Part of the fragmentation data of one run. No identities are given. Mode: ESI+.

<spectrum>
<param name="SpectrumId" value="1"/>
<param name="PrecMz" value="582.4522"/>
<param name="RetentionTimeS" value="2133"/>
<peak_mz>282.284 171.131 125.061</peak_mz>
<int>1.00 0.78 0.33</int>
</spectrum>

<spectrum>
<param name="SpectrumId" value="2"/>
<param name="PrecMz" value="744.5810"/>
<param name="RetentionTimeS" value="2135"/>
<peak_mz>744.580 727.589 727.550 71.089</peak_mz>
<int>1.00 0.11 0.22 0.02</int>
</spectrum>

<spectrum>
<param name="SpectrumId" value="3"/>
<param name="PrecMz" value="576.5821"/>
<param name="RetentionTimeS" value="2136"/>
<peak_mz>576.579 531.439 531.389 353.217 353.206 295.320 295.303 282.281 269.143 175.118</peak_mz>
<int>1.00 0.17 0.03 0.02 0.04 0.10 0.11 0.11 0.01 0.03</int>
</spectrum>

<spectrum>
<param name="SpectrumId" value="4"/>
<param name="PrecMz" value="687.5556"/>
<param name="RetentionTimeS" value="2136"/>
<peak_mz>432.093 432.071 357.071 344.017 343.019 341.995 341.017 221.080 207.034</peak_mz>
<int>0.48 0.64 0.44 0.29 0.14 0.43 1.00 0.12 0.22</int>
</spectrum>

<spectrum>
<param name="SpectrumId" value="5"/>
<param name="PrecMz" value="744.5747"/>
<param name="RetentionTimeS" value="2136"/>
<peak_mz>744.567 727.564 727.527 269.275 57.071</peak_mz>
<int>1.00 0.25 0.19 0.05 0.02</int>
</spectrum>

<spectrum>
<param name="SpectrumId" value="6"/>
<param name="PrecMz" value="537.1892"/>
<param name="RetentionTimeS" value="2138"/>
<peak_mz>537.192 520.134 504.115 504.099 416.056 416.028 327.958 326.958 282.062 282.047 281.053 281.038 266.018 147.068</peak_mz>
<int>0.39 0.60 0.69 0.25 0.28 0.37 0.45 0.73 0.72 1.00 0.91 0.69 0.27 0.37</int>
</spectrum>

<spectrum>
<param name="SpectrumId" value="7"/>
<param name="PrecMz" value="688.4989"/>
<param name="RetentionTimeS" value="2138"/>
<peak_mz>653.491 653.460 483.383 483.361 483.328 415.248 415.232 397.224 397.202 343.004 227.132 227.120 171.100 125.096</peak_mz>
<int>0.21 0.83 0.49 0.27 0.09 0.08 0.43 1.00 0.16 0.25 0.31 0.10 0.28 0.12</int>
</spectrum>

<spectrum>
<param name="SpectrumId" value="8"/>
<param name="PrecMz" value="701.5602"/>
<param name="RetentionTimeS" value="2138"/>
<peak_mz>701.563 684.548 684.518 684.492 133.088 80.946</peak_mz>
<int>1.00 0.14 0.14 0.09 0.04 0.05</int>
</spectrum>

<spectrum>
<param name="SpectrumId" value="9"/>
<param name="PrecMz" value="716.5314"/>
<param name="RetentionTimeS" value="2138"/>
<peak_mz>716.522 256.810</peak_mz>
<int>1.00 0.03</int>
</spectrum>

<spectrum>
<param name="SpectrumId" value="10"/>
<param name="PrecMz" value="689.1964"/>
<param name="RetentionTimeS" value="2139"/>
<peak_mz>689.201 654.466 573.344 483.364 415.205 398.212 397.234 344.013 227.126 171.100</peak_mz>
<int>1.00 0.69 0.09 0.34 0.04 0.54 0.15 0.11 0.21 0.08</int>
</spectrum>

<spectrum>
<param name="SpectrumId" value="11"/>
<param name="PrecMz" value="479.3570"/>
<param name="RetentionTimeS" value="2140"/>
<peak_mz>433.335 433.297 335.216 323.167 307.193 249.150 235.174 207.136</peak_mz>
<int>0.75 1.00 0.33 0.43 0.84 0.29 0.09 0.35</int>
</spectrum>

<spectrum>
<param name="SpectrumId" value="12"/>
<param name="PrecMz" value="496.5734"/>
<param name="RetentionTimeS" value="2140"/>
<peak_mz>496.566 268.247 258.237 240.232 133.084 58.063</peak_mz>
<int>1.00 0.02 0.02 0.09 0.03 0.01</int>
</spectrum>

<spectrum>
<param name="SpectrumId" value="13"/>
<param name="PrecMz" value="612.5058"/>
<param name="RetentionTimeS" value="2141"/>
<peak_mz>579.146 402.981 371.212 357.069 356.086 356.059 355.068 326.953 283.048 281.056 268.996 267.000 221.083 73.053</peak_mz>
<int>0.24 0.30 0.13 1.00 0.14 0.41 0.72 0.21 0.21 0.28 0.37 0.15 0.38 0.14</int>
</spectrum>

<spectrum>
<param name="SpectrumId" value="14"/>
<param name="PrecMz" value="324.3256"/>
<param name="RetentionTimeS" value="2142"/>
<peak_mz>279.090 201.047 173.054 129.068 80.950 55.058</peak_mz>
<int>0.46 1.00 0.21 0.04 0.14 0.03</int>
</spectrum>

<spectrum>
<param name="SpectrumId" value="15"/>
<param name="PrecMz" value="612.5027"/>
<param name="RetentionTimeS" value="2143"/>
<peak_mz>612.497 579.147 357.063 356.070 355.080 355.056 327.190 283.058 281.050 268.998 267.996 266.996 221.087 147.068</peak_mz>
<int>0.39 0.15 1.00 0.19 0.37 0.18 0.11 0.29 0.27 0.27 0.18 0.46 0.40 0.26</int>
</spectrum>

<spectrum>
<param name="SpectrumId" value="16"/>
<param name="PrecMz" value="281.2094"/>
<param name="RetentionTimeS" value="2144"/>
<peak_mz>248.981 203.053 202.050 164.920 151.032 150.029 149.024 122.034 121.025 109.100 91.053 81.068 80.952 78.041</peak_mz>
<int>0.49 0.70 0.32 0.29 1.00 0.96 0.74 0.17 0.06 0.09 0.19 0.08 0.15 0.10</int>
</spectrum>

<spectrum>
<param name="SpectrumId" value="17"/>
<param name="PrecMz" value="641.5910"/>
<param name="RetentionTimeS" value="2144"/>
<peak_mz>641.592 639.517 497.385 284.270 284.245 283.268</peak_mz>
<int>1.00 0.01 0.01 0.25 0.01 0.31</int>
</spectrum>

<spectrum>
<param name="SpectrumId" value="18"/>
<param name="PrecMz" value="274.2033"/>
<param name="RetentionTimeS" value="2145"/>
<peak_mz>256.266 230.244 201.045 173.053 171.038 154.080 145.018 141.073 128.064 123.000 106.087 88.080 77.038 57.076</peak_mz>
<int>0.34 0.07 1.00 0.17 0.07 0.04 0.03 0.03 0.05 0.07 0.06 0.05 0.07 0.05</int>
</spectrum>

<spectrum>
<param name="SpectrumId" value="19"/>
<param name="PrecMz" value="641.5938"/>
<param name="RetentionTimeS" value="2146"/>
<peak_mz>641.588 284.267 283.288 283.263</peak_mz>
<int>1.00 0.61 0.04 0.73</int>
</spectrum>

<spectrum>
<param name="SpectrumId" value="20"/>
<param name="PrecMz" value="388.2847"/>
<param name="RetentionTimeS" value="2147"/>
<peak_mz>388.290 371.101 355.071 281.055 268.980 266.997 265.023 250.978 250.964 248.981 222.937 149.047 147.058 73.049</peak_mz>
<int>0.09 0.12 1.00 0.22 0.05 0.92 0.16 0.18 0.31 0.15 0.15 0.04 0.04 0.24</int>
</spectrum>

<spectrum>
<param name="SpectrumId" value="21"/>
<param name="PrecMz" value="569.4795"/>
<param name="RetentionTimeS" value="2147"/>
<peak_mz>569.475 552.451 328.203 313.326 313.298 312.321 312.300 311.300 311.287 303.301 285.299 284.297 284.283 283.258</peak_mz>
<int>0.24 0.27 0.16 0.46 0.10 0.82 0.49 0.61 0.31 0.20 1.00 0.51 0.54 0.15</int>
</spectrum>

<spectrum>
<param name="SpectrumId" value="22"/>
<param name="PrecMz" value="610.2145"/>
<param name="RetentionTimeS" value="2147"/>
<peak_mz>577.136 489.058 415.040 400.984 355.066 326.968 281.054 281.038 267.000 265.013 248.988 221.082 147.065 73.049</peak_mz>
<int>0.04 0.06 0.05 0.26 1.00 0.09 0.21 0.07 0.37 0.05 0.04 0.22 0.10 0.06</int>
</spectrum>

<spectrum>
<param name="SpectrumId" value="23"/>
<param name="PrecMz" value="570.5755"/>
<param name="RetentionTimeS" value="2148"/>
<peak_mz>570.571 553.453 371.217 313.309 312.301 311.281 286.320 285.292 284.304 177.120 133.080 89.055</peak_mz>
<int>1.00 0.08 0.19 0.16 0.10 0.04 0.13 0.02 0.04 0.01 0.06 0.02</int>
</spectrum>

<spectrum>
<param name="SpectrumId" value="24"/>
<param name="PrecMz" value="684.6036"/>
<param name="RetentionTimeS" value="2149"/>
<peak_mz>684.609 537.487 537.472 429.089 355.077 341.021 283.281 281.044 266.998 221.086 207.036 73.048</peak_mz>
<int>0.30 0.09 0.06 1.00 0.34 0.62 0.09 0.06 0.17 0.29 0.07 0.03</int>
</spectrum>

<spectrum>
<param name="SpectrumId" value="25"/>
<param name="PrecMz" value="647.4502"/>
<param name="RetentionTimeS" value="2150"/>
<peak_mz>647.455 291.120 235.056 147.116</peak_mz>
<int>1.00 0.07 0.04 0.03</int>
</spectrum>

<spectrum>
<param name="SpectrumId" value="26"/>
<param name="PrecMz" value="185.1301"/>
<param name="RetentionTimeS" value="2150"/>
<peak_mz>168.084 127.980 126.969 115.965 114.955 102.935 99.972 98.963 84.950 75.948 74.935 70.069 58.946 57.938</peak_mz>
<int>0.07 0.08 0.22 0.13 0.10 0.08 0.20 1.00 0.08 0.05 0.06 0.04 0.37 0.62</int>
</spectrum>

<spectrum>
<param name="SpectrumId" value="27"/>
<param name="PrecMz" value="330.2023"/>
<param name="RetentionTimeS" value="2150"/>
<peak_mz>207.129 148.092 98.986</peak_mz>
<int>1.00 0.17 0.55</int>
</spectrum>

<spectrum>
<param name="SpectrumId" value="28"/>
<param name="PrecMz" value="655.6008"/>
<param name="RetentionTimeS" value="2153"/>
<peak_mz>655.598 637.612 637.578 373.290 356.318 356.304 283.260 184.893 74.059</peak_mz>
<int>1.00 0.11 0.28 0.11 0.06 0.03 0.05 0.04 0.04</int>
</spectrum>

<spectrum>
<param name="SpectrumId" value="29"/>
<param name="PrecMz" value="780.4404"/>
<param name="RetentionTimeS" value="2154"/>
<peak_mz>780.444 722.552 664.527 430.701 254.824 198.866 196.864</peak_mz>
<int>0.66 0.42 0.61 0.51 0.50 1.00 0.11</int>
</spectrum>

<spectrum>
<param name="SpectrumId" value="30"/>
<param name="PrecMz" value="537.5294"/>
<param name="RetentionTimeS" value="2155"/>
<peak_mz>520.136 504.104 416.027 327.982 326.965 310.308 299.308 282.279 282.053 281.293 281.052 266.017 265.021 147.067</peak_mz>
<int>0.15 0.39 0.14 0.23 0.13 0.13 0.29 1.00 0.44 0.34 0.74 0.14 0.17 0.17</int>
</spectrum>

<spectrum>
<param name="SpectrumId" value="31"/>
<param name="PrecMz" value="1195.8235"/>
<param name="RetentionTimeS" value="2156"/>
<peak_mz>1195.835 954.531 898.508 898.467 786.355 785.375 785.359 729.316 676.330 675.350 620.294 564.225 563.251 219.172</peak_mz>
<int>1.00 0.07 0.07 0.03 0.04 0.05 0.06 0.07 0.12 0.06 0.04 0.03 0.06 0.05</int>
</spectrum>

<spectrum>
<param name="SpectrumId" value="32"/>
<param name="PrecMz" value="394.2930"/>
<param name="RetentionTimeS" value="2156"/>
<peak_mz>322.262 184.892 152.036 151.028 150.036 150.026 149.021 71.087</peak_mz>
<int>0.27 0.28 0.19 1.00 0.12 0.77 0.68 0.04</int>
</spectrum>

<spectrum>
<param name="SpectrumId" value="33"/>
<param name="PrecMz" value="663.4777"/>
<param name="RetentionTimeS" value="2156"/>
<peak_mz>617.461 607.414 607.359 551.346 495.274 495.256 495.223 439.204 439.173 383.143 327.086 327.069</peak_mz>
<int>0.17 0.81 0.12 0.23 0.37 1.00 0.10 0.53 0.20 0.69 0.35 0.08</int>
</spectrum>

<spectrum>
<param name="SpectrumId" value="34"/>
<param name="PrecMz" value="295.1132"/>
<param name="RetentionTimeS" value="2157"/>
<peak_mz>201.043 199.032 92.054</peak_mz>
<int>1.00 1.00 0.17</int>
</spectrum>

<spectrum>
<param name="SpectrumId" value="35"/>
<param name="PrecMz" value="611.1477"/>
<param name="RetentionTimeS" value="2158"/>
<peak_mz>416.045 401.988 400.983 356.070 355.070 326.970 282.053 281.050 267.997 266.999 222.082 221.084 147.065 73.049</peak_mz>
<int>0.08 0.15 0.10 1.00 0.65 0.07 0.20 0.24 0.19 0.30 0.13 0.22 0.08 0.09</int>
</spectrum>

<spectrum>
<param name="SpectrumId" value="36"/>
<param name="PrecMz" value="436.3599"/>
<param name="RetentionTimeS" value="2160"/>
<peak_mz>149.025 82.948 57.072</peak_mz>
<int>1.00 0.17 0.05</int>
</spectrum>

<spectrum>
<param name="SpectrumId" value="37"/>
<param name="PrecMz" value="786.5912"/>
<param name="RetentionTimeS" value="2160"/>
<peak_mz>786.598 769.580 670.497 552.616 492.675 434.680 430.692 374.743 339.279 311.297 311.283 297.270</peak_mz>
<int>1.00 0.09 0.06 0.06 0.02 0.08 0.05 0.05 0.01 0.45 0.17 0.14</int>
</spectrum>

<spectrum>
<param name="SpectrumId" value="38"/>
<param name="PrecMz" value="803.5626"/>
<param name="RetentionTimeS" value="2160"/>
<peak_mz>803.552 722.472 413.266 413.244 372.746 256.829 254.823</peak_mz>
<int>0.07 0.09 1.00 0.21 0.02 0.04 0.14</int>
</spectrum>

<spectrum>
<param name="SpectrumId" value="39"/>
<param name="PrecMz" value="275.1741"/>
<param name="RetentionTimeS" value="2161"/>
<peak_mz>202.052 201.047 154.078 88.079 70.064</peak_mz>
<int>1.00 0.39 0.08 0.14 0.08</int>
</spectrum>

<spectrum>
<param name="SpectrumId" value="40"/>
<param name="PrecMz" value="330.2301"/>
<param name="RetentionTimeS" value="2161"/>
<peak_mz>312.329 148.091 98.989 88.077 70.071 67.053</peak_mz>
<int>1.00 0.34 0.42 0.20 0.47 0.12</int>
</spectrum>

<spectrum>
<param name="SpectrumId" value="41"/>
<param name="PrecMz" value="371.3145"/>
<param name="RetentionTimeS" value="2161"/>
<peak_mz>355.079 355.065 268.973 266.995 265.024 250.967 248.992 129.056 111.045 101.059 83.053 73.049 57.074 55.058</peak_mz>
<int>0.26 0.51 0.19 0.97 0.37 0.47 0.32 1.00 0.66 0.66 0.22 0.21 0.19 0.24</int>
</spectrum>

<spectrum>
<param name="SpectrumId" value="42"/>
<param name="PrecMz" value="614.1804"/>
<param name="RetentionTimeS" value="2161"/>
<peak_mz>614.177 402.984 359.075 359.054 358.073 357.070 355.079 285.049 283.044 268.993 267.000 222.092 221.086 73.050</peak_mz>
<int>0.88 0.32 0.52 0.33 0.52 1.00 0.31 0.27 0.63 0.27 0.29 0.32 0.49 0.28</int>
</spectrum>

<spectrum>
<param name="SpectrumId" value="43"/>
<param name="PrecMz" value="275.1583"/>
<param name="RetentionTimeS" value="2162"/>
<peak_mz>257.275 257.259 202.050 201.041 166.079 154.087 88.074 78.041 72.089 70.069 70.062 57.073</peak_mz>
<int>0.11 0.27 1.00 0.24 0.17 0.08 0.09 0.21 0.11 0.11 0.03 0.10</int>
</spectrum>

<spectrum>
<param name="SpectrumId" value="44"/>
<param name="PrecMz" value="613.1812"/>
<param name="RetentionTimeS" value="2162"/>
<peak_mz>613.180 403.987 358.069 357.066 356.069 355.072 283.048 282.051 281.054 269.001 268.010 266.999 223.083 221.084</peak_mz>
<int>1.00 0.23 0.56 0.57 0.54 0.29 0.18 0.17 0.21 0.23 0.11 0.17 0.11 0.12</int>
</spectrum>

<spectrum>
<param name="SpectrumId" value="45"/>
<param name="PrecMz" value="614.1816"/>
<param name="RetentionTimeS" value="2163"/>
<peak_mz>614.182 419.054 359.071 358.069 358.051 357.074 357.057 356.076 355.077 283.049 271.000 268.996 267.999 223.080</peak_mz>
<int>1.00 0.11 0.39 0.18 0.10 0.14 0.32 0.12 0.11 0.28 0.14 0.28 0.10 0.11</int>
</spectrum>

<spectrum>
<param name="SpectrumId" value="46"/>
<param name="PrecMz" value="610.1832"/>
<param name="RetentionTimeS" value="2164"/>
<peak_mz>610.185 577.129 415.037 400.985 384.954 355.071 326.967 281.051 267.000 265.022 250.967 221.084 147.065 73.049</peak_mz>
<int>0.55 0.05 0.12 0.28 0.07 1.00 0.10 0.36 0.47 0.05 0.06 0.26 0.10 0.10</int>
</spectrum>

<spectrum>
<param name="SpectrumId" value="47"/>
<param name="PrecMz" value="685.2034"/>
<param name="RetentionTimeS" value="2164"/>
<peak_mz>685.198 430.095 429.088 400.982 356.071 356.054 355.069 355.048 342.018 341.022 222.079 221.080 207.038 73.050</peak_mz>
<int>1.00 0.68 0.24 0.11 0.10 0.18 0.24 0.10 0.54 0.43 0.11 0.08 0.12 0.08</int>
</spectrum>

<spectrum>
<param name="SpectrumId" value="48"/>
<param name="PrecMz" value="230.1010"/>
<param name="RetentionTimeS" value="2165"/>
<peak_mz>149.089 148.089 148.081 135.108 107.060 98.062 81.033</peak_mz>
<int>0.15 0.88 0.29 0.42 1.00 0.96 0.54</int>
</spectrum>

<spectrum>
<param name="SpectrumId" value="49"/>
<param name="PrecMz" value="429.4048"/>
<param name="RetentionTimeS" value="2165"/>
<peak_mz>371.172 338.348 338.328 321.319 321.293 303.296 71.087</peak_mz>
<int>0.14 1.00 0.28 0.19 0.03 0.12 0.05</int>
</spectrum>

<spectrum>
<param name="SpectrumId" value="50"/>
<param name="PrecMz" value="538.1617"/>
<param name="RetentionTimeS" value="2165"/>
<peak_mz>521.120 505.109 417.033 342.013 328.956 326.967 283.052 282.283 282.049 281.049 267.023 265.019 221.089 147.064</peak_mz>
<int>0.38 0.29 0.57 0.27 0.18 0.21 0.88 0.23 0.15 1.00 0.32 0.19 0.16 0.25</int>
</spectrum>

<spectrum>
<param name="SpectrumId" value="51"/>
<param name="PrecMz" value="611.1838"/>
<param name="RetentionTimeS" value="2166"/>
<peak_mz>611.185 416.038 401.987 400.988 356.070 355.070 282.051 281.051 267.998 266.998 222.084 221.084 147.065 73.049</peak_mz>
<int>0.78 0.08 0.19 0.10 1.00 0.34 0.23 0.22 0.27 0.32 0.14 0.24 0.09 0.11</int>
</spectrum>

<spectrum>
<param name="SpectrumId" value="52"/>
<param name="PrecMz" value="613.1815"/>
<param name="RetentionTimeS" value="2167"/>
<peak_mz>613.181 403.979 358.065 357.069 356.067 355.077 284.052 283.049 282.052 270.001 268.992 268.002 266.998 221.083</peak_mz>
<int>1.00 0.25 0.59 0.56 0.57 0.16 0.14 0.16 0.19 0.14 0.23 0.28 0.23 0.18</int>
</spectrum>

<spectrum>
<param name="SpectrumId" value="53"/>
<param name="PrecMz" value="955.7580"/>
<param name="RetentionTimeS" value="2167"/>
<peak_mz>955.759 657.493 321.252 321.224</peak_mz>
<int>1.00 0.11 0.02 0.02</int>
</spectrum>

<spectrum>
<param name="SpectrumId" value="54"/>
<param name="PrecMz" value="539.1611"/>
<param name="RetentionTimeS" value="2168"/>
<peak_mz>539.167 522.130 506.104 418.036 417.052 329.964 328.951 327.972 284.045 283.052 282.050 281.048 223.073 148.070</peak_mz>
<int>0.63 0.53 0.54 0.68 0.21 0.59 0.23 0.63 0.93 0.77 0.73 1.00 0.31 0.25</int>
</spectrum>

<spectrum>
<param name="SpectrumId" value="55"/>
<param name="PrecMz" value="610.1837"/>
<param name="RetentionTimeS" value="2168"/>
<peak_mz>610.181 577.123 489.058 415.035 400.984 384.952 355.070 326.965 281.051 266.999 265.020 221.085 147.064 73.049</peak_mz>
<int>0.51 0.06 0.05 0.12 0.24 0.06 1.00 0.11 0.41 0.50 0.05 0.31 0.12 0.09</int>
</spectrum>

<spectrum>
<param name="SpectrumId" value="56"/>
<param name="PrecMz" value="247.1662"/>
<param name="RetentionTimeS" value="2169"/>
<peak_mz>230.148 165.102 157.040 148.080 124.085 107.060 66.036</peak_mz>
<int>0.02 0.04 0.05 0.11 1.00 0.12 0.02</int>
</spectrum>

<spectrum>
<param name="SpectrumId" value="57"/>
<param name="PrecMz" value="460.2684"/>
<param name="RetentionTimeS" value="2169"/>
<peak_mz>460.271 415.219 415.203 281.131 147.062 135.080 133.074 119.084 107.089 107.083 91.057 55.058</peak_mz>
<int>0.06 0.28 0.37 0.05 0.07 0.60 0.05 1.00 0.16 0.04 0.16 0.03</int>
</spectrum>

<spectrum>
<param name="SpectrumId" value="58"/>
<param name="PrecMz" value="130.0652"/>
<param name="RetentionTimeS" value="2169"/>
<peak_mz>130.063 128.053 103.053 102.048 84.080 77.040 76.030 72.078 70.068 56.056 56.048 55.021 51.026 50.019</peak_mz>
<int>1.00 0.03 0.19 0.05 0.09 0.74 0.03 0.03 0.07 0.04 0.03 0.03 0.25 0.05</int>
</spectrum>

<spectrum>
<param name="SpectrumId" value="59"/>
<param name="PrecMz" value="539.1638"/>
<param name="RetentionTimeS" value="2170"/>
<peak_mz>506.111 417.042 416.042 328.973 327.964 284.054 283.049 282.052 281.061 281.046 267.020 149.062 148.066 147.068</peak_mz>
<int>0.24 0.24 0.32 0.34 0.35 0.81 0.82 1.00 0.34 0.38 0.34 0.31 0.46 0.56</int>
</spectrum>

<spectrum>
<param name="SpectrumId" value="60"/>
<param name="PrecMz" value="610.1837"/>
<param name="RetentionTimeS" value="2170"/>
<peak_mz>610.185 489.051 415.033 400.983 384.956 355.069 326.964 281.051 266.998 265.021 250.967 221.084 147.065 73.049</peak_mz>
<int>0.53 0.04 0.12 0.27 0.06 1.00 0.11 0.37 0.47 0.05 0.05 0.28 0.10 0.09</int>
</spectrum>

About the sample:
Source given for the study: vinegar
Acquired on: Agilent 5977B,  TripleTOF5600
Material: commercial vinegar
Study: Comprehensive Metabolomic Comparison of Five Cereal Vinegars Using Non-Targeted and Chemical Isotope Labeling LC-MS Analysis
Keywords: GC-MS, LC-MS
